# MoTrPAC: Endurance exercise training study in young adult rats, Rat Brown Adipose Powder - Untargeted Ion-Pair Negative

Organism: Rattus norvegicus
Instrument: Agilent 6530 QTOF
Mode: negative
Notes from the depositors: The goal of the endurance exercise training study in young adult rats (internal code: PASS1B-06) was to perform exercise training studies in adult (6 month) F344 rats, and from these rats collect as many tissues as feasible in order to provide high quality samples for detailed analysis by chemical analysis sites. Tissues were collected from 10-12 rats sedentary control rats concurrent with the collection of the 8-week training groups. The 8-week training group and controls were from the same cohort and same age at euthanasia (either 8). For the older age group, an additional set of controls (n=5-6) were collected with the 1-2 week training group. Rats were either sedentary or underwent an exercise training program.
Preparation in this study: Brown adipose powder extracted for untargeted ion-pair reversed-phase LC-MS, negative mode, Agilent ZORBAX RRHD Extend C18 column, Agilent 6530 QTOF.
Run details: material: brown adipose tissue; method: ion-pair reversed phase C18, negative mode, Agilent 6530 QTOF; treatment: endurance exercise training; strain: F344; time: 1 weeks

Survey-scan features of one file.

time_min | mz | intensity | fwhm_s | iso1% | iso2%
6.49 | 471.041 | 2.5e3 | 6 | - | -
6.49 | 342.979 | 2.5e3 | 5 | - | -
6.49 | 405.002 | 2.2e3 | 7 | - | -
6.49 | 448.977 | 2.2e3 | 5 | - | -
6.51 | 247.014 | 7.5e3 | 10 | - | -
6.51 | 204.966 | 4.7e3 | 11 | - | -
6.51 | 306.953 | 4.7e3 | 6 | - | -
6.51 | 287.052 | 4.5e3 | 5 | - | -
6.51 | 441.031 | 2.7e3 | 7 | - | -
6.51 | 264.904 | 2.6e3 | 10 | - | -
6.51 | 206.961 | 2.5e3 | 9 | - | -
6.51 | 396.984 | 2.5e3 | 10 | - | -
6.53 | 329.017 | 5.7e3 | 12 | 15 | -
6.53 | 171.028 | 4.7e3 | 10 | - | -
6.53 | 111.020 | 3.2e3 | 6 | - | -
6.54 | 229.012 | 6.5e3 | 6 | - | -
6.54 | 398.982 | 4.3e3 | 14 | - | -
6.54 | 371.004 | 3.4e3 | 7 | - | -
6.54 | 286.969 | 3.3e3 | 9 | - | -
6.54 | 368.971 | 2.8e3 | 8 | - | -
6.54 | 312.969 | 2.7e3 | 8 | - | -
6.54 | 456.996 | 2.3e3 | 12 | - | -
6.56 | 234.976 | 9.5e3 | 20 | - | -
6.56 | 381.010 | 6.6e3 | 13 | - | -
6.56 | 374.992 | 3.3e3 | 16 | - | -
6.56 | 453.010 | 2.9e3 | 12 | - | -
6.56 | 469.009 | 2.8e3 | 7 | - | -
6.56 | 349.054 | 2.5e3 | 8 | - | -
6.58 | 316.980 | 6.2e3 | 18 | - | -
6.58 | 276.941 | 6.2e3 | 11 | - | -
6.58 | 388.955 | 4.8e3 | 7 | 32 | -
6.58 | 571.044 | 4.6e3 | 7 | - | -
6.58 | 489.041 | 4.2e3 | 9 | - | -
6.58 | 346.296 | 4.2e3 | 19 | - | -
6.58 | 408.992 | 3.7e3 | 8 | - | -
6.58 | 242.965 | 3.0e3 | 6 | - | -
6.58 | 440.953 | 3.0e3 | 7 | - | -
6.58 | 311.015 | 3.0e3 | 8 | - | -
6.58 | 377.056 | 2.7e3 | 4 | - | -
6.58 | 392.964 | 2.7e3 | 13 | - | -
6.58 | 480.986 | 2.5e3 | 10 | - | -
6.58 | 220.985 | 2.5e3 | 9 | - | -
6.59 | 549.063 | 1.2e4 | 5 | 16 | -
6.59 | 378.981 | 1.0e4 | 10 | 12 | -
6.59 | 281.004 | 6.3e3 | 7 | - | -
6.59 | 200.955 | 5.8e3 | 8 | - | -
6.59 | 363.012 | 4.4e3 | 7 | - | -
6.59 | 236.971 | 4.4e3 | 19 | - | -
6.59 | 387.018 | 3.5e3 | 10 | - | -
6.59 | 498.939 | 3.4e3 | 10 | - | -
6.59 | 318.973 | 3.2e3 | 15 | - | -
6.59 | 384.999 | 3.2e3 | 9 | - | -
6.59 | 490.993 | 3.1e3 | 13 | - | -
6.59 | 236.948 | 3.1e3 | 6 | - | -
6.59 | 436.943 | 3.1e3 | 14 | - | -
6.59 | 555.083 | 3.0e3 | 4 | - | -
6.59 | 190.974 | 2.9e3 | 7 | - | -
6.59 | 579.073 | 2.7e3 | 5 | - | -
6.59 | 310.204 | 2.5e3 | 14 | - | -
6.59 | 563.014 | 2.5e3 | 6 | - | -
6.59 | 412.948 | 2.2e3 | 7 | - | -
6.61 | 541.034 | 1.0e4 | 8 | 22 | -
6.61 | 341.025 | 9.8e3 | 15 | - | -
6.61 | 356.998 | 9.2e3 | 10 | - | -
6.61 | 299.006 | 8.1e3 | 14 | - | -
6.61 | 547.053 | 7.3e3 | 5 | - | -
6.61 | 476.959 | 4.5e3 | 13 | - | -
6.61 | 340.994 | 3.9e3 | 11 | - | -
6.61 | 423.022 | 3.3e3 | 7 | - | -
6.61 | 463.013 | 3.2e3 | 11 | - | -
6.61 | 801.061 | 2.8e3 | 6 | - | -
6.61 | 460.981 | 2.6e3 | 8 | - | -
6.61 | 823.044 | 2.6e3 | 7 | - | -
6.61 | 394.957 | 2.4e3 | 8 | - | -
6.61 | 758.971 | 2.4e3 | 8 | - | -
6.61 | 645.027 | 2.3e3 | 6 | - | -
6.61 | 194.940 | 2.3e3 | 12 | - | -
6.61 | 669.017 | 2.3e3 | 5 | - | -
6.63 | 438.994 | 4.2e3 | 13 | - | -
6.63 | 660.994 | 4.2e3 | 8 | - | -
6.63 | 364.967 | 3.5e3 | 7 | - | -
6.63 | 282.958 | 3.3e3 | 12 | - | -
6.63 | 445.009 | 2.7e3 | 10 | - | -
6.63 | 921.022 | 2.3e3 | 7 | - | -
6.63 | 556.995 | 2.2e3 | 7 | - | -
6.63 | 780.951 | 2.2e3 | 7 | - | -
6.64 | 543.094 | 6.0e3 | 7 | - | -
6.64 | 515.104 | 3.3e3 | 4 | - | -
6.64 | 196.895 | 3.1e3 | 10 | - | -
6.64 | 382.995 | 3.1e3 | 6 | - | -
6.64 | 507.076 | 2.8e3 | 5 | - | -
6.64 | 481.027 | 2.6e3 | 4 | - | -
6.64 | 583.061 | 2.6e3 | 5 | - | -
6.64 | 589.077 | 2.2e3 | 5 | - | -
6.66 | 429.154 | 1.2e4 | 4 | 24 | 35
6.66 | 485.094 | 1.2e4 | 6 | 20 | 36
6.66 | 509.085 | 1.0e4 | 6 | 23 | -
6.66 | 130.944 | 9.1e3 | 14 | - | -
6.66 | 323.041 | 8.1e3 | 6 | - | -
6.66 | 59.015 | 7.5e3 | 16 | - | -
6.66 | 407.173 | 7.2e3 | 5 | - | -
6.66 | 531.069 | 6.9e3 | 5 | - | -
6.66 | 347.031 | 6.5e3 | 4 | - | -
6.66 | 505.140 | 5.1e3 | 4 | - | -
6.66 | 369.015 | 5.1e3 | 5 | - | -
6.66 | 379.043 | 5.1e3 | 6 | - | -
6.66 | 348.979 | 4.7e3 | 5 | - | -
6.66 | 171.077 | 4.4e3 | 5 | - | -
6.66 | 315.096 | 4.3e3 | 5 | - | -
6.66 | 132.924 | 4.2e3 | 13 | - | -
6.66 | 128.035 | 4.2e3 | 6 | - | -
6.66 | 301.056 | 4.2e3 | 5 | - | -
6.66 | 367.088 | 4.2e3 | 6 | - | -
6.66 | 287.080 | 4.1e3 | 5 | - | -
6.66 | 399.025 | 4.1e3 | 5 | - | -
6.66 | 501.059 | 3.8e3 | 5 | - | -
6.66 | 587.143 | 3.8e3 | 4 | - | -
6.66 | 390.993 | 3.7e3 | 5 | - | -
6.66 | 307.068 | 3.6e3 | 4 | - | -
6.66 | 353.040 | 3.6e3 | 4 | - | -
6.66 | 449.092 | 3.5e3 | 4 | - | -
6.66 | 409.166 | 3.3e3 | 4 | - | -
6.66 | 116.051 | 3.1e3 | 5 | - | -
6.66 | 497.107 | 3.1e3 | 4 | - | -
6.66 | 391.082 | 3.1e3 | 4 | - | -
6.66 | 117.929 | 3.1e3 | 15 | - | -
6.66 | 507.134 | 3.0e3 | 4 | - | -
6.66 | 305.022 | 3.0e3 | 12 | - | -
6.66 | 561.074 | 2.9e3 | 6 | - | -
6.66 | 146.983 | 2.9e3 | 14 | - | -
6.66 | 263.037 | 2.9e3 | 5 | - | -
6.66 | 405.043 | 2.8e3 | 4 | - | -
6.66 | 92.928 | 2.8e3 | 5 | - | -
6.66 | 225.064 | 2.7e3 | 5 | - | -
6.66 | 445.067 | 2.6e3 | 5 | - | -
6.66 | 511.157 | 2.6e3 | 4 | - | -
6.66 | 426.023 | 2.5e3 | 24 | - | -
6.66 | 383.049 | 2.5e3 | 5 | - | -
6.66 | 629.039 | 2.4e3 | 5 | - | -
6.66 | 442.997 | 2.4e3 | 7 | - | -
6.66 | 520.996 | 2.4e3 | 13 | - | -
6.66 | 545.043 | 2.3e3 | 6 | - | -
6.68 | 141.017 | 7.8e3 | 14 | - | -
6.68 | 422.998 | 4.1e3 | 14 | - | -
6.68 | 421.012 | 3.7e3 | 5 | - | -
6.68 | 461.046 | 3.4e3 | 10 | - | -
6.68 | 99.926 | 3.3e3 | 13 | - | -
6.68 | 505.004 | 3.2e3 | 12 | - | -
6.68 | 483.024 | 2.3e3 | 6 | - | -
6.71 | 350.978 | 1.2e4 | 5 | - | -
6.71 | 484.959 | 8.5e3 | 4 | - | -
6.71 | 274.992 | 6.0e3 | 6 | - | -
6.71 | 550.994 | 5.0e3 | 4 | - | -
6.71 | 647.016 | 4.4e3 | 4 | - | -
6.71 | 478.948 | 4.0e3 | 5 | - | -
6.71 | 283.021 | 3.5e3 | 5 | - | -
6.71 | 585.057 | 3.4e3 | 4 | - | -
6.71 | 401.025 | 3.2e3 | 5 | - | -
6.71 | 678.959 | 3.2e3 | 3 | - | -
6.71 | 866.937 | 3.0e3 | 4 | - | -
6.71 | 437.056 | 2.7e3 | 6 | - | -
6.71 | 946.988 | 2.4e3 | 9 | - | -
6.71 | 603.041 | 2.3e3 | 7 | - | -
6.71 | 591.071 | 2.2e3 | 5 | - | -
6.71 | 422.958 | 2.2e3 | 5 | - | -
6.71 | 723.006 | 2.2e3 | 6 | - | -
6.73 | 386.984 | 1.1e4 | 8 | - | -
6.73 | 268.979 | 8.8e3 | 8 | - | -
6.73 | 328.996 | 8.2e3 | 8 | - | -
6.73 | 819.028 | 6.6e3 | 6 | 25 | -
6.73 | 752.994 | 4.9e3 | 8 | - | -
6.73 | 650.959 | 4.4e3 | 8 | - | -
6.73 | 1038.948 | 3.7e3 | 11 | - | -
6.73 | 844.957 | 3.6e3 | 11 | - | -
6.73 | 850.969 | 3.6e3 | 6 | - | -
6.73 | 1007.009 | 3.5e3 | 10 | - | -
6.73 | 672.941 | 3.2e3 | 9 | - | -
6.73 | 1013.020 | 3.0e3 | 6 | - | -
6.73 | 813.013 | 2.6e3 | 6 | - | -
6.73 | 1104.993 | 2.6e3 | 4 | - | -
6.73 | 580.983 | 2.5e3 | 7 | - | -
6.73 | 641.001 | 2.4e3 | 8 | - | -
6.73 | 1134.972 | 2.3e3 | 7 | - | -
6.74 | 991.040 | 9.5e3 | 6 | 35 | -
6.74 | 925.007 | 7.3e3 | 8 | 21 | -
6.74 | 1016.968 | 5.6e3 | 7 | - | -
6.74 | 985.025 | 5.4e3 | 6 | - | -
6.74 | 1022.984 | 5.1e3 | 7 | - | -
6.74 | 574.965 | 5.1e3 | 9 | - | -
6.74 | 1185.035 | 4.7e3 | 5 | 35 | -
6.74 | 288.943 | 4.5e3 | 10 | - | -
6.74 | 1163.051 | 4.4e3 | 7 | - | -
6.74 | 940.973 | 3.7e3 | 8 | - | -
6.74 | 592.936 | 3.6e3 | 9 | - | -
6.74 | 420.923 | 3.1e3 | 8 | - | -
6.74 | 272.950 | 2.5e3 | 5 | - | -
6.74 | 1119.003 | 2.3e3 | 8 | - | -
6.76 | 634.992 | 1.2e4 | 7 | - | -
6.76 | 914.981 | 1.2e4 | 5 | 23 | 57
6.76 | 742.968 | 1.1e4 | 5 | 18 | -
6.76 | 570.954 | 1.1e4 | 7 | - | -
6.76 | 1108.977 | 1.0e4 | 5 | 31 | 55
6.76 | 286.947 | 1.0e4 | 8 | - | -
6.76 | 1112.987 | 8.7e3 | 7 | 26 | 18
6.76 | 828.989 | 8.6e3 | 7 | 21 | 19
6.76 | 746.978 | 8.1e3 | 9 | - | -
6.76 | 250.973 | 7.7e3 | 6 | - | -
6.76 | 1179.020 | 6.0e3 | 4 | 45 | -
6.76 | 400.936 | 5.7e3 | 7 | - | -
6.76 | 470.901 | 5.3e3 | 5 | - | -
6.76 | 572.951 | 5.3e3 | 6 | 21 | -
6.76 | 1194.997 | 4.8e3 | 7 | 33 | 64
6.76 | 822.972 | 4.8e3 | 7 | - | -
6.76 | 468.900 | 4.4e3 | 5 | 50 | -
6.76 | 1130.958 | 4.1e3 | 6 | 36 | 71
6.76 | 467.900 | 3.9e3 | 6 | - | -
6.76 | 178.884 | 3.8e3 | 11 | - | -
6.76 | 517.038 | 3.7e3 | 7 | - | -
6.76 | 1034.941 | 3.6e3 | 4 | - | -
6.76 | 458.961 | 3.4e3 | 5 | - | -
6.76 | 881.040 | 3.2e3 | 4 | - | -
6.76 | 642.915 | 3.1e3 | 5 | - | -
6.76 | 1157.035 | 2.9e3 | 5 | - | -
6.76 | 840.945 | 2.8e3 | 5 | - | -
6.76 | 1106.975 | 2.8e3 | 5 | - | -
6.76 | 938.964 | 2.6e3 | 5 | - | -
6.76 | 636.932 | 2.4e3 | 6 | - | -
6.76 | 668.931 | 2.4e3 | 6 | - | -
6.76 | 226.927 | 2.2e3 | 9 | - | -
6.78 | 936.963 | 5.2e3 | 7 | - | -
6.78 | 994.986 | 5.0e3 | 6 | - | -
6.78 | 1001.003 | 4.5e3 | 5 | - | -
6.78 | 1188.982 | 4.4e3 | 7 | 32 | -
6.78 | 1083.987 | 4.4e3 | 5 | - | -
6.78 | 764.949 | 3.3e3 | 7 | - | -
6.78 | 640.913 | 2.3e3 | 4 | - | -
6.78 | 1105.978 | 2.3e3 | 5 | - | -
6.78 | 706.202 | 2.2e3 | 5 | - | -
6.78 | 570.282 | 2.2e3 | 7 | - | -
6.79 | 482.101 | 2.8e3 | 8 | - | -
6.81 | 502.988 | 6.6e3 | 6 | - | -
6.81 | 768.961 | 2.6e3 | 8 | - | -
6.82 | 491.031 | 1.1e4 | 5 | - | -
6.82 | 435.021 | 8.1e3 | 5 | - | -
6.82 | 373.024 | 7.2e3 | 6 | - | -
6.82 | 506.997 | 5.4e3 | 4 | - | -
6.82 | 379.039 | 5.1e3 | 5 | - | -
6.82 | 332.970 | 4.8e3 | 7 | - | -
6.82 | 395.005 | 4.4e3 | 4 | - | -
6.82 | 1024.040 | 4.2e3 | 6 | - | -
6.82 | 437.018 | 3.9e3 | 7 | - | -
6.82 | 524.971 | 3.2e3 | 5 | - | -
6.82 | 389.096 | 2.4e3 | 4 | - | -
6.84 | 423.064 | 1.1e4 | 4 | - | -
6.84 | 417.048 | 1.1e4 | 5 | - | -
6.84 | 229.069 | 1.1e4 | 4 | - | -
6.84 | 367.054 | 1.0e4 | 4 | - | -
6.84 | 263.007 | 9.2e3 | 5 | - | -
6.84 | 866.080 | 8.5e3 | 4 | - | -
6.84 | 59.014 | 6.5e3 | 7 | - | -
6.84 | 305.055 | 5.7e3 | 5 | - | -
6.84 | 261.029 | 5.3e3 | 6 | - | -
6.84 | 349.082 | 5.1e3 | 4 | - | -
6.84 | 439.030 | 5.0e3 | 4 | - | -
6.84 | 445.050 | 4.8e3 | 4 | - | -
6.84 | 457.003 | 4.5e3 | 5 | - | -
6.84 | 611.044 | 4.3e3 | 7 | - | -
6.84 | 860.067 | 3.6e3 | 4 | - | -
6.84 | 352.956 | 3.6e3 | 5 | - | -
6.84 | 265.003 | 3.4e3 | 4 | - | -
6.84 | 369.050 | 3.4e3 | 4 | - | -
6.84 | 882.048 | 3.3e3 | 5 | - | -
6.84 | 387.058 | 2.3e3 | 4 | - | -
6.86 | 522.054 | 1.2e4 | 4 | - | -
6.86 | 845.103 | 8.8e3 | 4 | - | -
6.86 | 844.098 | 8.1e3 | 4 | - | -
6.86 | 694.067 | 7.7e3 | 4 | - | -
6.86 | 688.054 | 7.1e3 | 4 | - | -
6.86 | 318.077 | 6.0e3 | 5 | - | -
6.86 | 218.982 | 5.0e3 | 6 | - | -
6.86 | 1039.098 | 3.5e3 | 4 | - | -
6.86 | 770.061 | 3.0e3 | 6 | - | -
6.86 | 620.027 | 2.5e3 | 4 | - | -
6.86 | 273.037 | 2.3e3 | 5 | - | -
6.87 | 598.047 | 9.5e3 | 4 | - | -
6.87 | 288.065 | 9.2e3 | 7 | - | -
6.87 | 536.006 | 3.4e3 | 4 | - | -
6.87 | 1096.119 | 2.5e3 | 7 | - | -
6.87 | 1160.198 | 2.3e3 | 6 | - | -
6.87 | 362.998 | 2.2e3 | 11 | - | -
6.89 | 735.057 | 2.7e3 | 6 | - | -
6.92 | 982.015 | 4.8e3 | 6 | - | -
6.92 | 943.078 | 3.0e3 | 10 | - | -
6.97 | 462.032 | 9.1e3 | 4 | - | -
6.97 | 460.133 | 7.9e3 | 4 | - | -
6.97 | 366.023 | 5.6e3 | 5 | - | -
6.97 | 456.018 | 5.0e3 | 4 | - | -
6.97 | 413.036 | 4.3e3 | 6 | - | -
6.97 | 538.021 | 4.2e3 | 5 | - | -
6.97 | 343.021 | 4.0e3 | 4 | - | -
6.97 | 301.968 | 2.9e3 | 7 | - | -
6.97 | 560.007 | 2.9e3 | 6 | - | -
6.97 | 634.048 | 2.4e3 | 4 | - | -
6.97 | 569.205 | 2.3e3 | 4 | - | -
6.97 | 620.026 | 2.3e3 | 5 | - | -
6.99 | 310.102 | 1.2e4 | 5 | - | -
6.99 | 423.027 | 1.1e4 | 12 | 21 | -
6.99 | 78.959 | 8.7e3 | 11 | - | -
6.99 | 482.115 | 4.8e3 | 4 | - | -
6.99 | 365.002 | 4.4e3 | 11 | - | -
6.99 | 446.096 | 3.4e3 | 7 | - | -
6.99 | 386.091 | 3.3e3 | 5 | - | -
6.99 | 392.105 | 3.3e3 | 5 | - | -
6.99 | 255.984 | 3.0e3 | 12 | - | -
6.99 | 422.094 | 2.9e3 | 4 | - | -
6.99 | 386.984 | 2.7e3 | 4 | - | -
6.99 | 468.090 | 2.6e3 | 5 | - | -
6.99 | 524.005 | 2.5e3 | 9 | - | -
6.99 | 494.041 | 2.4e3 | 4 | - | -
6.99 | 774.076 | 2.2e3 | 5 | - | -
7.01 | 290.959 | 5.6e3 | 9 | - | -
7.01 | 110.985 | 5.2e3 | 7 | - | -
7.01 | 274.991 | 4.2e3 | 13 | - | -
7.01 | 304.981 | 3.5e3 | 6 | - | -
7.01 | 253.009 | 3.4e3 | 12 | - | -
7.01 | 268.975 | 3.3e3 | 13 | - | -
7.01 | 368.154 | 3.1e3 | 12 | - | -
7.01 | 210.912 | 3.1e3 | 4 | - | -
7.01 | 259.022 | 2.9e3 | 14 | - | -
7.01 | 192.988 | 2.4e3 | 7 | - | -
7.02 | 350.977 | 6.7e3 | 13 | - | -
7.02 | 372.960 | 4.2e3 | 10 | - | -
7.02 | 198.919 | 2.7e3 | 12 | - | -
7.04 | 296.974 | 3.2e3 | 10 | - | -
7.04 | 350.107 | 3.2e3 | 5 | - | -
7.04 | 454.964 | 3.0e3 | 10 | - | -
7.04 | 955.972 | 2.4e3 | 15 | - | -
7.04 | 474.969 | 2.2e3 | 6 | - | -
7.06 | 516.953 | 2.8e3 | 9 | - | -
7.06 | 117.929 | 2.4e3 | 10 | - | -
7.06 | 335.011 | 2.3e3 | 12 | - | -
7.06 | 223.020 | 2.2e3 | 12 | - | -
7.07 | 229.012 | 6.5e3 | 9 | - | -
7.07 | 236.971 | 5.8e3 | 13 | - | -
7.07 | 498.984 | 5.1e3 | 10 | - | -
7.07 | 514.982 | 3.2e3 | 10 | - | -
7.07 | 219.979 | 2.6e3 | 10 | - | -
7.07 | 460.980 | 2.4e3 | 8 | - | -
7.07 | 328.996 | 2.2e3 | 14 | - | -
7.07 | 242.964 | 2.2e3 | 8 | - | -
7.09 | 358.946 | 5.4e3 | 9 | - | -
7.09 | 556.974 | 2.7e3 | 6 | - | -
7.11 | 505.001 | 6.9e3 | 7 | - | -
7.11 | 316.979 | 5.4e3 | 13 | - | -
7.11 | 432.980 | 4.5e3 | 10 | - | -
7.11 | 356.994 | 3.9e3 | 12 | - | -
7.11 | 440.960 | 3.5e3 | 4 | - | -
7.11 | 587.004 | 3.0e3 | 7 | - | -
7.11 | 456.996 | 2.9e3 | 6 | - | -
7.11 | 438.994 | 2.7e3 | 12 | - | -
7.11 | 400.980 | 2.6e3 | 9 | - | -
7.11 | 390.932 | 2.4e3 | 10 | - | -
7.11 | 311.015 | 2.4e3 | 9 | - | -
7.11 | 511.015 | 2.2e3 | 8 | - | -
7.12 | 422.998 | 1.1e4 | 9 | - | -
7.12 | 61.989 | 9.3e3 | 12 | - | -
7.12 | 340.995 | 8.9e3 | 9 | - | -
7.12 | 398.981 | 6.5e3 | 11 | - | -
7.12 | 305.022 | 6.0e3 | 11 | - | -
7.12 | 463.011 | 5.6e3 | 10 | - | -
7.12 | 132.924 | 5.5e3 | 16 | - | -
7.12 | 276.941 | 5.5e3 | 10 | - | -
7.12 | 387.025 | 4.8e3 | 10 | - | -
7.12 | 374.992 | 4.6e3 | 13 | - | -
7.12 | 480.985 | 4.5e3 | 12 | 40 | -
7.12 | 115.921 | 3.9e3 | 11 | - | -
7.12 | 416.981 | 3.7e3 | 11 | - | -
7.12 | 99.926 | 3.7e3 | 12 | - | -
7.12 | 243.027 | 3.5e3 | 6 | - | -
7.12 | 714.165 | 3.4e3 | 6 | 37 | -
7.12 | 100.934 | 3.3e3 | 13 | - | -
7.12 | 1051.947 | 3.2e3 | 52 | - | -
7.12 | 347.012 | 3.0e3 | 7 | - | -
7.12 | 580.986 | 3.0e3 | 9 | - | -
7.12 | 434.951 | 2.7e3 | 10 | - | -
7.12 | 290.963 | 2.7e3 | 4 | - | -
7.12 | 429.014 | 2.3e3 | 7 | - | -
7.12 | 469.028 | 2.2e3 | 7 | - | -
7.12 | 484.969 | 2.2e3 | 5 | - | -
7.14 | 401.044 | 4.7e3 | 5 | - | -
7.14 | 282.958 | 4.3e3 | 10 | - | -
7.14 | 119.947 | 4.3e3 | 10 | - | -
7.14 | 143.991 | 3.6e3 | 7 | - | -
7.14 | 200.955 | 3.2e3 | 10 | - | -
7.14 | 318.974 | 2.8e3 | 11 | - | -
7.14 | 176.988 | 2.4e3 | 12 | - | -
7.14 | 417.012 | 2.2e3 | 5 | - | -
7.16 | 720.053 | 1.0e4 | 3 | - | -
7.16 | 782.059 | 8.7e3 | 4 | 36 | -
7.16 | 96.970 | 7.2e3 | 15 | - | -
